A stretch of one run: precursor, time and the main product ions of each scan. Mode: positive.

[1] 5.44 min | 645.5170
mz,intensity
177.0546,100
145.0302,26
184.0693,20
146.0325,16
188.1440,13
307.2224,12
568.5214,12
529.1102,11
591.5466,10
134.0403,10

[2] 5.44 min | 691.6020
mz,intensity
184.0748,100
177.1246,46
341.8456,46
656.8176,43
608.1122,29
442.9181,29
353.2457,27
409.3054,20
603.4935,20
448.7413,18

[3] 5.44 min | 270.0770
mz,intensity
228.2343,100
184.1332,86
169.8910,71
212.8742,58
236.1581,55
188.9049,52
189.9082,50
160.9083,44
184.8582,39
168.8671,35

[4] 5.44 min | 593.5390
mz,intensity
532.0870,100
163.1518,92
582.8760,90
525.1925,78
257.8848,72
312.1790,72
547.1877,71
471.0171,63
413.0665,60
492.2755,59

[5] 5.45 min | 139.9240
mz,intensity
102.0136,100
100.9582,21
60.9878,15
128.0688,8
101.9609,6
98.9619,5
115.0561,4
120.0261,4

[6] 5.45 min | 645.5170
mz,intensity
145.0291,100
177.0588,66
184.0714,26
177.1302,23
602.2400,19
205.0932,16
517.3752,14
518.4039,13
221.0911,12
418.7812,11

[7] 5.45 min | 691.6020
mz,intensity
184.0730,100
353.2728,42
69.0685,19
247.2128,19
409.2959,17
303.0698,15
279.1066,15
543.1112,14
205.0538,13
309.0681,13

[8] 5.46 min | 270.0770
mz,intensity
212.8813,100
228.2345,95
225.8684,92
160.0715,47
184.8618,43
212.9202,36
171.8521,32
128.0698,28
190.9458,27
252.2081,26

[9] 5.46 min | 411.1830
mz,intensity
371.1690,100
328.2195,50
333.2798,50
80.0517,41
299.8128,38
367.1353,38
282.7952,35
369.2123,35
392.1705,35
395.0594,34

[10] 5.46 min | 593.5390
mz,intensity
490.2948,100
242.0804,80
451.6772,77
547.1788,69
492.3017,53
261.2184,52
444.2486,51
530.0842,48
471.1697,44
493.1585,44

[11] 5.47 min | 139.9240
mz,intensity
102.0144,100
98.9610,29
114.0471,22
60.9867,19
102.1277,19
128.0659,10
116.0623,9
100.9609,9
99.9642,7
101.9497,6

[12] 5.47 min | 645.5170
mz,intensity
177.0535,100
145.0322,40
107.0877,15
608.3486,14
516.7229,12
184.0771,11
461.2244,11
489.6832,11
178.0545,10
320.8658,10

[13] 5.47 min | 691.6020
mz,intensity
184.0739,100
353.2682,32
578.7918,31
449.2342,21
262.2718,20
500.3115,19
605.4815,18
350.9589,16
469.0749,16
518.5638,16

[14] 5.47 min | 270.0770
mz,intensity
228.2261,100
225.8627,57
229.2387,56
212.8800,40
161.9166,38
188.9024,36
159.1247,33
182.8683,33
230.8970,29
143.0300,28

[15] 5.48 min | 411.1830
mz,intensity
354.2363,100
358.2935,71
295.2679,57
105.0692,53
149.1437,53
337.1838,46
138.9512,39
199.0450,37
86.0942,36
306.9647,36

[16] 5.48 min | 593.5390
mz,intensity
547.1758,100
95.0515,82
364.8013,60
527.5837,57
109.1017,54
512.1116,54
548.1808,50
364.9172,48
492.2953,48
161.1320,46

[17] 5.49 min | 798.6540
mz,intensity
184.0736,100
780.5502,14
781.5510,10
125.0001,8
185.0746,6
86.0973,5
265.8698,3
782.5715,3
443.4128,2
470.9022,2

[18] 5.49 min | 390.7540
mz,intensity
184.0752,100
312.8094,16
351.1427,15
310.8098,15
133.0928,12
351.8561,12
349.1477,12
267.7889,10
308.0140,9
360.9199,9

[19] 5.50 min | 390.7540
mz,intensity
184.0731,100
124.9935,23
266.9803,18
131.0842,16
239.7931,15
166.0563,13
271.7748,11
349.1694,11
351.1612,11
239.0416,10

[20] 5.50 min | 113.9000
mz,intensity
77.0379,100
91.0482,67

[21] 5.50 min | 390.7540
mz,intensity
184.0729,100
353.1558,31
308.0082,24
357.3086,18
229.9440,17
86.0900,16
350.6672,16
304.8684,16
304.8815,12
193.9751,12

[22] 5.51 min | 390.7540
mz,intensity
184.0739,100
86.0969,16
306.9424,13
157.1094,13
312.8086,13
320.7784,11
233.1876,10
312.1112,10
385.1795,10
307.9923,9

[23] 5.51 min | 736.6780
mz,intensity
262.2537,100
263.2560,16
556.5483,11
574.5582,8
280.2624,7
250.2541,5
557.5563,4
575.5548,4
558.5599,4
558.5875,3

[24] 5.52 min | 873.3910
mz,intensity
177.1510,100
367.2577,80
565.2960,72
597.4886,72
655.3493,59
744.7656,52
260.0969,45
309.2682,45
709.3694,43
471.3789,42

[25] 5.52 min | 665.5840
mz,intensity
184.0727,100
503.3251,51
447.8403,37
592.7501,35
353.2555,24
527.2041,22
546.9918,21
584.4858,21
325.0858,20
141.0520,19

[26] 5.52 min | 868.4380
mz,intensity
473.1415,100
545.1674,95
546.1598,46
309.0919,40
265.0718,35
474.1526,27
309.1107,26
501.1278,26
761.2468,22
546.1806,20

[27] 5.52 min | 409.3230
mz,intensity
357.2760,100
356.2939,93
368.2330,92
327.2096,74
371.1643,54
374.2996,50
358.2854,41
339.2665,39
288.2822,37
391.8325,35

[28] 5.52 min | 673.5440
mz,intensity
184.0770,100
181.0346,61
602.5115,60
655.4812,49
552.5464,44
532.0811,40
287.0868,38
533.3793,38
224.1631,36
513.9651,35

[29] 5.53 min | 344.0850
mz,intensity
303.0948,100
305.0929,90
172.8633,19
321.1120,17
301.0826,13
304.0941,10
262.8561,10
215.8672,8
302.0835,7
306.0943,6

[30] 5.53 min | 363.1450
mz,intensity
239.1588,100
197.8734,29
331.2589,24
126.1379,15
239.0605,14
276.9084,14
317.0833,14
281.1006,12
283.8665,12
345.9261,12

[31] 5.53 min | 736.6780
mz,intensity
262.2533,100
263.2560,22
556.5417,12
558.5563,7
574.5549,6
312.3259,5
557.5464,5
559.5548,4
597.4890,4
280.2690,4

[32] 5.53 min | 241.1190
mz,intensity
100.1144,100
162.9315,20
201.0486,17
83.0873,16
204.0155,14
142.1673,12
129.9719,9
159.0935,8
138.9226,8
143.9712,7

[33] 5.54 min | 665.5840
mz,intensity
184.0740,100
353.2652,75
601.1859,35
116.9497,33
497.6525,30
545.0672,29
409.0485,23
485.2960,22
556.0476,20
365.9063,19

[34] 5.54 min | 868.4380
mz,intensity
309.0996,100
545.1649,43
473.1454,42
193.0483,27
265.0736,27
265.0616,24
546.1724,15
310.0885,12
281.1036,10
525.2028,9

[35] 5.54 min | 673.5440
mz,intensity
203.0452,100
467.4324,98
265.0604,58
158.9960,58
533.3906,58
433.8677,57
526.1929,55
585.4153,55
184.0694,49
307.1581,45

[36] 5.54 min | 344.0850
mz,intensity
303.0940,100
172.8616,39
305.0909,34
219.8605,22
306.0907,13
160.0192,13
321.1104,12
262.8652,11
301.0831,11
251.0479,9

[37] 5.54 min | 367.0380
mz,intensity
244.7941,100
327.0804,94
239.1577,56
324.9622,55
240.1599,36
251.8553,32
199.0271,31
180.0229,31
197.1029,30
81.0725,28

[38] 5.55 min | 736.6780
mz,intensity
262.2531,100
556.5413,11
263.2642,9
263.2520,8
558.5587,8
574.5450,7
575.5590,6
559.5624,5
312.3241,4
595.4739,4

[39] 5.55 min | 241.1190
mz,intensity
100.1135,100
155.9903,65
173.1240,38
159.0977,36
113.0183,33
186.0370,29
201.0117,18
174.9953,17
176.9122,16
199.1473,16

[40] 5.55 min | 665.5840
mz,intensity
184.0735,100
579.4524,29
391.2505,29
245.1075,28
665.5812,23
124.9947,23
448.5065,23
252.2660,21
438.9580,20
173.0795,18

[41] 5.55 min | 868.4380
mz,intensity
309.1019,100
265.0696,42
545.1589,32
193.0485,23
546.1667,21
473.1529,18
310.1057,18
350.1392,14
655.8514,13
111.0474,12

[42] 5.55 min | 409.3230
mz,intensity
368.2352,100
228.0780,76
371.1595,76
193.0553,64
312.2914,60
285.8310,50
369.2070,49
215.0416,46
368.3829,44
281.0989,43

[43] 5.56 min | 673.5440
mz,intensity
184.0780,100
332.1501,70
585.3827,54
335.2239,54
510.3284,47
344.7200,41
655.5088,40
548.9912,37
656.4853,37
438.6737,34

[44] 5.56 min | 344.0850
mz,intensity
303.0978,100
305.0984,51
262.8534,39
172.8638,35
307.1142,33
303.0768,27
251.0462,21
302.0787,19
321.1131,18
219.8853,16

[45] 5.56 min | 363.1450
mz,intensity
323.0318,100
308.1223,92
325.0885,72
239.1606,60
282.9181,59
155.0735,50
251.0421,49
253.0478,48
321.0408,45
252.0531,44

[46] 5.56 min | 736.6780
mz,intensity
262.2524,100
263.2540,20
574.5528,11
558.5527,8
557.5537,8
312.3224,7
556.5314,7
595.4693,6
501.1395,5
556.5588,5

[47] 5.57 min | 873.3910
mz,intensity
598.5104,100
775.9444,73
757.2426,56
597.4630,36
215.1852,30
595.4713,28
468.1982,27
558.8970,27
501.3555,26
596.3539,26

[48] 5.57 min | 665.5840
mz,intensity
353.2675,100
184.0767,94
184.0656,74
409.2896,55
173.0795,48
479.7828,42
424.4443,41
125.0008,36
310.0885,34
537.6174,30

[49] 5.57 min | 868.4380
mz,intensity
309.0923,100
265.0705,63
185.0906,38
724.3096,31
474.1506,28
698.1823,27
765.3988,26
155.0653,25
526.2009,24
546.2116,24

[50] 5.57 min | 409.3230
mz,intensity
193.0513,100
368.2406,100
83.0795,75
327.2139,51
369.2300,50
149.9882,48
282.2798,45
216.0333,37
330.8490,35
371.1612,35

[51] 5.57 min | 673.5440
mz,intensity
585.4258,100
655.5012,94
184.0776,93
370.0489,84
593.7269,59
291.0367,51
335.2153,50
385.1440,50
467.5230,44
533.3777,43

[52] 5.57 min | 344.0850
mz,intensity
219.8563,100
172.8623,67
175.8730,62
303.0941,35
302.0702,31
305.0929,30
251.0459,30
174.8759,26
180.0424,25
262.8462,24

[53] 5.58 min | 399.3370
mz,intensity
283.2625,100
115.9656,74
381.3553,73
197.1665,61
382.3529,61
246.1284,51
245.1180,45
177.8956,43
341.3179,40
109.0608,33

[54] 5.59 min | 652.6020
mz,intensity
184.0737,100
353.1445,99
353.2945,99
310.1031,78
133.0830,75
193.0415,75
473.1424,72
261.2225,65
340.2989,61
413.1396,57

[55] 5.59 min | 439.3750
mz,intensity
399.3611,100
400.3617,23
184.0763,14
333.1667,10
303.0765,9
319.7876,8
439.3738,8
381.3530,8
319.2007,7
97.0675,7

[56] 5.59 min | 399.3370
mz,intensity
109.0662,100
117.9590,80
381.3496,71
97.0666,66
283.2558,64
381.3659,60
123.0809,60
215.1797,60
381.3342,54
199.1501,50

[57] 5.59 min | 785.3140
mz,intensity
313.2749,100
575.4988,64
337.2771,61
184.0792,42
740.2405,33
503.0463,32
525.1857,26
341.9475,26
614.4727,23
739.2174,22

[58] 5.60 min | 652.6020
mz,intensity
339.2896,100
309.0986,63
573.2458,52
474.1618,48
531.2154,39
279.2317,37
572.4436,32
355.2849,29
614.2650,28
502.1321,28

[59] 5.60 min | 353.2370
mz,intensity
254.8690,100
269.1285,50
264.2356,47
279.2226,40
173.0009,38
173.0464,38
315.2299,38
199.0286,37
210.8759,37
215.8580,35

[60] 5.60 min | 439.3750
mz,intensity
399.3610,100
400.3655,27
184.0715,20
161.1327,10
401.3517,9
159.1182,9
381.3254,7
329.3364,7
152.0331,7
381.3536,7

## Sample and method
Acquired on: Xevo TQ MS
Run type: blank
Data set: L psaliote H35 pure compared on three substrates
